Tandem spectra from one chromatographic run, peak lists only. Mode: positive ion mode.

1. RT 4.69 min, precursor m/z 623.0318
623.0317 100
559.0151 4
558.0163 32
541.0123 11
540.0059 90
478.9882 4
477.9888 36
475.9931 20
457.9854 5
455.9878 16
415.9695 13
413.9751 12
395.9654 4
393.9705 19
353.9554 5
351.9590 7
333.9492 4
331.9539 10
329.9585 4
291.9405 4
289.9460 7
287.9500 4
125.9930 5

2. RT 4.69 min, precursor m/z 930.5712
544.2609 2
538.2501 2
524.2892 8
523.2917 30
522.2872 100
522.1393 3
520.2607 3
506.2700 4
505.2748 24
504.2746 85
488.2587 4
487.2626 14
486.2660 50
482.2883 4
478.2459 3
466.2697 3
465.2842 7
464.2791 13
431.2762 2
391.2846 2
374.2740 9
373.2670 16
373.2091 2
357.2595 2
356.2630 7
355.2633 26
159.1199 2
148.0040 8
147.9836 2

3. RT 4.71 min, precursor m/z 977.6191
409.2935 3
392.2860 4
391.2827 17
375.2798 4
374.2753 25
373.2723 100
358.2804 3
357.2754 15
356.2658 27
355.2617 100
337.2511 5
313.2159 2
207.1381 3
195.1403 2
161.1325 3
159.1177 4

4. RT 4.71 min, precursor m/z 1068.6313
483.2959 5
482.2925 17
466.2834 9
465.2843 29
464.2814 100
357.2756 3
339.2665 3

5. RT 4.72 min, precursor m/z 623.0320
623.0311 93
559.0224 4
558.0182 34
541.0111 12
540.0061 100
478.9908 4
477.9875 34
475.9935 20
457.9856 8
455.9893 18
415.9700 14
413.9753 13
395.9669 4
393.9705 21
353.9516 3
352.9456 4
351.9561 8
331.9517 12
329.9576 5
309.9507 4
291.9402 4
289.9436 7
287.9498 4
125.9930 4

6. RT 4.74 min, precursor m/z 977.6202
409.2928 4
392.2866 4
391.2831 16
375.2813 4
374.2755 26
373.2722 100
358.2810 4
357.2764 19
356.2652 25
355.2618 100
337.2516 5
319.2416 2
207.1376 2
195.1374 2
161.1331 3
159.1174 4

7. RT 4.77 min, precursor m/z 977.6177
464.2817 2
392.2842 2
391.2820 6
389.2697 2
376.2902 2
375.2884 8
374.2764 13
373.2734 49
371.2581 3
359.2861 4
358.2809 28
357.2773 100
356.2648 14
355.2617 54
353.2458 3
340.2686 2
339.2671 6
337.2510 4
275.2014 2
207.1385 2
195.1384 2
189.1627 2
181.1241 2
175.1478 2
161.1348 4
141.0201 2

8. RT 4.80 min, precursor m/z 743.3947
464.2866 3
373.2716 11
371.2632 3
357.2714 3
356.2660 6
355.2614 22
355.1064 4
354.1183 10
353.2522 6
353.1151 56
338.2612 5
337.2486 11
337.2144 3
336.1048 8
335.1024 25
320.2478 3
311.1174 4
310.1288 9
309.1259 68
307.1164 3
263.1245 5
220.0426 5
218.0553 3
217.0674 14
201.1628 3
177.1018 4
177.0735 3
176.0694 27
174.0606 27
162.0416 7
161.0490 8
160.0438 100
159.9966 3
136.0747 5
116.0726 3
114.0388 4

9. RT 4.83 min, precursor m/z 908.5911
502.2458 2
501.2383 6
500.2452 18
483.2980 3
482.2937 11
478.2608 4
466.2829 8
465.2835 27
464.2823 100
431.2695 2
374.2732 3
373.2733 12
356.2616 3
355.2633 17
339.2640 4
208.0659 2
201.1633 2
148.0049 3
126.0238 3

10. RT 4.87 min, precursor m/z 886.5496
480.2639 9
479.2656 31
478.2606 100
462.2651 3
461.2536 3
460.2482 9
373.2720 6
356.2650 2
355.2628 10
354.2501 3
353.2482 18
342.1729 3
336.2355 2
335.2365 9
126.0213 3

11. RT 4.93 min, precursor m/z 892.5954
486.3133 3
485.3096 8
484.3079 25
462.2672 3
409.2984 2
391.2853 7
375.2808 3
374.2755 23
373.2723 83
357.2698 4
356.2655 27
355.2625 100
341.2838 3
337.2538 6
319.2411 3
313.2166 2
207.1364 3
195.1405 3
161.1329 4
159.1188 4
145.1020 2
126.0224 15

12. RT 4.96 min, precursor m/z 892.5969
486.3021 4
485.3075 10
484.3099 33
478.2593 2
464.2804 8
463.2678 5
462.2643 7
391.2823 7
375.2782 4
374.2758 23
373.2725 71
357.2701 4
356.2642 28
355.2620 100
341.2858 4
338.2491 2
337.2539 8
319.2487 4
255.2075 3
207.1374 3
199.1452 2
191.1812 2
175.1492 2
173.1343 3
161.1315 6
159.1167 6
145.1022 4
135.1179 3
126.0227 19

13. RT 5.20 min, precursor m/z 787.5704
478.2693 3
466.2997 4
464.2809 2
392.2869 3
391.2832 9
375.2764 5
374.2762 15
374.2123 2
373.2711 68
357.2507 3
356.2654 34
355.2617 100
355.1653 2
337.2559 5
337.2191 3
319.2458 3
313.2217 2
289.2191 2
273.1812 2
255.2067 3
247.1678 2
245.1525 2
207.1288 3
201.1654 2
195.1391 5
193.1250 3
185.1229 2
184.0753 4
179.1420 2
175.1478 2
161.1308 8
159.1187 8
145.1051 3

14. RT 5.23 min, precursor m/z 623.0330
623.0308 100
559.0132 4
558.0154 31
541.0094 12
540.0059 94
478.9960 4
477.9884 35
475.9932 19
457.9855 6
455.9872 16
416.9602 4
415.9724 12
413.9775 12
395.9668 4
393.9685 22
373.9651 4
353.9567 4
351.9601 8
331.9541 11
329.9571 4
290.9296 4
289.9431 6
287.9483 4
269.9389 5

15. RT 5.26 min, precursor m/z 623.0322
623.0315 100
559.0152 5
558.0167 33
541.0056 10
540.0060 100
478.9877 5
477.9891 37
475.9923 24
457.9864 7
455.9878 21
415.9722 13
413.9785 12
395.9664 4
393.9685 21
373.9594 4
351.9619 7
331.9520 11
291.9387 4
289.9458 7
287.9459 4
269.9363 4

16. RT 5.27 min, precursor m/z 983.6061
969.5454 2
575.3188 4
574.3105 3
573.3057 6
522.2766 2
507.2892 2
506.2881 7
497.2950 3
488.2841 4
484.2966 4
483.2914 3
482.2915 11
468.3020 8
467.2981 20
466.2958 82
465.2854 32
464.2808 100
462.2712 2
431.2762 3
400.3263 4
399.3237 14
342.2905 3
341.2838 5
339.2722 3
323.2744 5
302.1359 2
288.1298 2
208.0628 3
201.1631 2
199.0210 2
126.0227 6

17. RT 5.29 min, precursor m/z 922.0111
922.0120 100
866.5306 3
677.9805 5
528.2645 5
506.2943 10
488.2704 5
482.2728 4
468.2932 5
467.2995 14
466.2956 32
465.2871 4
464.2733 12
462.2675 3
413.2985 4
401.3449 6
395.2904 3
391.2737 7
385.3093 6
383.3221 6
374.2752 7
373.2740 27
373.2140 5
371.2632 4
367.2813 5
365.3182 3
358.2853 3
357.2762 14
356.2566 5
355.2620 33
341.2796 8
337.2495 6
323.2823 3
321.2299 3
255.2088 4
175.1476 3
135.1194 3

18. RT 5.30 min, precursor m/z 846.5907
468.2960 9
467.3004 31
466.2961 100
342.2870 3
341.2824 12
323.2717 5
126.0226 7

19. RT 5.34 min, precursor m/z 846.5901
482.2917 3
468.2854 8
467.2961 33
466.2966 100
466.1547 2
464.2778 2
431.2854 3
429.2762 2
428.2787 2
374.2844 5
373.2732 6
365.3041 2
362.2391 2
361.2135 4
359.2192 3
356.2671 3
356.1722 3
355.2666 14
344.1836 3
342.2869 3
342.2394 2
342.1734 4
341.2841 15
330.1713 2
323.2651 9
316.1556 4
302.1475 2
217.1944 5
215.1806 4
208.0603 2
180.0289 2
175.1436 3
161.1297 4
126.0230 11

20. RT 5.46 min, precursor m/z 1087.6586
575.3194 3
536.3277 3
535.3276 9
517.3154 5
499.3047 7
361.2991 4
360.2969 27
359.2927 100
342.2860 3
341.2828 17
323.2725 6
263.1994 2
237.1877 2
223.1700 2
195.1409 2
177.1653 2
169.1217 3
159.0285 4
149.1318 3

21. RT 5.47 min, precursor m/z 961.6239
576.3309 3
575.3185 19
409.2976 2
399.2883 4
392.2874 3
391.2834 13
375.2781 3
374.2774 24
373.2730 91
360.2952 3
359.2931 11
357.2702 3
356.2658 26
355.2616 100
337.2504 5
319.2445 4
275.2028 2
207.1385 3
199.0208 8
195.1384 4
161.1327 3
159.1166 4
145.1042 2

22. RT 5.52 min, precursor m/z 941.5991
517.3121 3
391.2757 4
390.2713 19
389.2668 84
373.2618 10
372.2632 30
372.2087 5
371.2590 100
371.1664 3
360.2977 7
359.2940 34
358.2789 3
357.2787 41
355.2605 8
354.2513 22
353.2477 75
341.2855 5
336.2390 6
335.2370 29
323.2741 7
317.2302 3
301.2133 6
287.2027 3
283.2078 4
277.1835 3
231.2114 3
229.1587 3
209.1503 3
195.1361 3
189.1283 3
177.1334 3
163.1518 3
149.1326 3
147.1203 3
147.0814 4
141.0191 6

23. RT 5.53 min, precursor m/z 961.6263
575.3174 6
409.2845 2
392.2853 3
391.2812 11
375.2784 3
374.2771 21
373.2736 94
359.2973 6
357.2697 5
356.2649 26
355.2622 100
337.2514 5
319.2384 2
313.2158 2
207.1404 3
199.0224 4
195.1398 4
161.1322 4
159.1193 5

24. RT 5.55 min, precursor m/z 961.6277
575.3196 4
409.2881 2
392.2834 3
391.2819 11
375.2865 4
374.2749 23
373.2726 87
360.2968 4
359.2908 15
358.2755 3
357.2734 9
356.2648 25
355.2624 100
341.2812 2
337.2533 5
207.1366 2
195.1397 3
193.1227 2
175.1489 2
161.1359 3
159.1169 4
135.1167 2

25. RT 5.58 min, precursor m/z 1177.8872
786.5960 2
785.5929 4
393.2985 2
376.2911 4
375.2878 16
359.2846 3
358.2809 26
357.2776 100
339.2673 3

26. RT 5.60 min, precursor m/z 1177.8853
376.2900 3
375.2877 12
359.2845 3
358.2808 26
357.2772 100
339.2669 3

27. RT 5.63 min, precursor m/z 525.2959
525.2959 100
509.2445 1
508.2947 2
507.2835 3
488.2624 1
487.2709 2
486.2712 1
478.2867 1
477.2536 1
451.2223 2
431.2830 1
424.2345 1
424.1969 1
423.2250 2
397.2306 2
397.2065 1
396.2387 3
395.2339 14
378.2043 2
357.2688 1
303.1227 1
302.1153 3
301.1199 14
283.1080 1
257.2222 1
255.2101 1
215.1803 1
201.1698 2
199.0511 1
195.0656 1
185.0801 1
184.0740 1
171.0575 2
161.1321 1
148.0027 5
139.0864 1

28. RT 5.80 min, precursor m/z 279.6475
277.1685 3
271.2046 2
258.0409 4
246.9826 3
242.0498 2
240.0945 3
228.9821 4
216.9749 6
212.9994 2
206.1188 3
201.0477 2
190.0638 3
184.0741 21
184.0398 4
181.0252 2
167.0305 4
163.0219 3
162.9902 4
160.1116 2
155.0885 3
154.9460 3
154.0634 2
150.0259 8
149.0236 100
148.9859 9
135.1153 2
124.0925 2
119.0850 3
118.0748 2
117.0725 2
107.0845 3
104.1054 4

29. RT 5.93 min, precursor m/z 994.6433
498.3546 3
497.3393 26
496.3376 100
478.3302 5
464.2827 2
383.3236 5
367.3323 2
184.0731 27
104.1056 10

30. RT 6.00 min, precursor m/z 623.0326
623.0294 86
575.2889 4
559.0128 4
558.2856 3
558.0175 34
557.2781 8
541.0107 11
540.0051 100
478.9897 5
477.9881 38
475.9907 21
457.9781 8
455.9849 19
415.9718 13
413.9751 12
411.9872 4
395.9691 4
393.9696 20
373.9643 3
353.9558 5
352.9467 3
351.9641 6
333.9490 4
331.9538 8
329.9546 4
291.9404 4
290.9276 4
289.9407 7
287.9504 4
269.9395 3
247.9305 3

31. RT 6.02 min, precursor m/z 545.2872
487.2641 2
486.2688 15
485.2571 25
485.1421 3
467.2624 2
425.3168 2
363.2834 2
339.2821 6
257.2298 3
255.1914 2
243.2061 2
205.1985 2
203.1826 2
201.1630 3
190.9497 2
185.0700 3
184.0732 58
184.0341 4
160.9546 5
159.1259 2
146.9807 10
144.9329 7
142.9394 100
125.0007 5
104.1077 9
97.0654 3

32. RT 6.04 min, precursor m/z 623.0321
623.0302 92
575.2978 6
559.0259 4
558.0187 32
557.2800 11
541.0043 14
540.0068 100
495.9909 4
478.9825 7
477.9911 48
475.9967 25
457.9817 6
455.9883 23
415.9728 18
414.9732 4
413.9776 14
393.9708 20
373.9626 5
354.9377 4
353.9527 4
352.9510 4
351.9612 10
349.9671 4
333.9468 4
331.9524 11
309.9469 5
291.9410 4
290.9212 5
289.9397 6
287.9492 5
269.9392 4
204.9752 4
165.0957 5

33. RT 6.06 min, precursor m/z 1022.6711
524.3605 6
523.3581 30
522.3545 100
522.2138 2
504.3428 5
444.3505 3
443.3475 10
426.3407 6
425.3384 25
184.0742 21
104.1077 9

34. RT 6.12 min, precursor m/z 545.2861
545.2872 54
543.3513 5
487.2795 2
486.2619 5
485.2581 17
459.2226 2
441.2454 2
367.1769 3
339.2867 4
275.1884 2
207.9993 2
184.0749 44
173.1364 2
160.9541 4
147.1212 2
146.9831 8
145.1038 3
144.9362 5
142.9388 100
124.9956 3
107.0416 2
105.0703 2
104.1048 3

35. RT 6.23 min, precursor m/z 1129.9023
575.3217 2
465.2976 4
464.2814 5
377.3033 4
361.3010 3
360.2971 26
359.2926 100
342.2861 6
341.2817 24
324.2768 3
323.2739 14
263.1994 4
249.1882 4
245.2267 5
237.1820 2
235.1656 2
231.2094 3
223.1684 4
217.1950 2
209.1546 3
205.1962 3
205.1574 3
195.1387 5
191.1799 3
189.1648 2
177.1650 3
169.1243 3
163.1506 3
149.1328 4
135.1182 3

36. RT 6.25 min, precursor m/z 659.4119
659.4142 12
485.3871 7
484.3821 29
483.3794 100
481.3637 2
454.3723 7
453.3690 25

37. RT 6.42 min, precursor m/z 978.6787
548.3570 5
547.3557 28
546.3514 100
524.3711 2
488.2811 7
487.2782 31
104.1069 17

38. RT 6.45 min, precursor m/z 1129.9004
361.2990 3
360.2970 26
359.2928 100
342.2857 4
341.2813 14
323.2740 4
249.1862 4
245.2258 3
223.1679 3
209.1539 2
195.1391 4
177.1637 2
169.1229 2
163.1487 3
149.1313 2

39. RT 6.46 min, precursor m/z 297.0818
285.0293 23
284.0318 31
283.0308 100
282.0534 7
281.0562 16
268.9893 18
268.9420 4
267.9911 13
267.0026 55
266.9502 4
266.9087 2
266.0625 2
266.0274 3
265.0212 18
264.9842 6
248.9874 11
247.0103 5
245.0282 3
229.0075 3
227.0462 3
227.0155 9
226.0403 3
225.0414 45
208.0370 2
207.0342 3
183.1388 4
154.9495 3
135.9963 2
134.9794 3
109.1052 3
95.0602 3

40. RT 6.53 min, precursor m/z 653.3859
653.3898 100
651.4430 3
651.3423 3
650.4599 6
650.4037 5
650.3433 2
596.3784 4
596.3322 4
595.3441 5
567.2905 2
522.2709 2
481.3697 3
480.3441 3
479.3142 3
477.3382 2
463.2320 2
396.3270 3
383.3250 2
375.2441 2
369.2497 2
353.2576 2
331.2176 4
331.1909 2
329.2409 2
301.1308 2
255.9915 2
255.1849 3
217.0741 2
213.1668 2
199.0171 4
185.0770 2
184.0763 8
121.0628 2
116.9937 2

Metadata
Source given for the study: animalia
MS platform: maXis
Preparation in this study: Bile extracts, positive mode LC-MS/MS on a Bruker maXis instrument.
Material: bile
Method: positive mode LC-MS/MS, maXis
Dataset: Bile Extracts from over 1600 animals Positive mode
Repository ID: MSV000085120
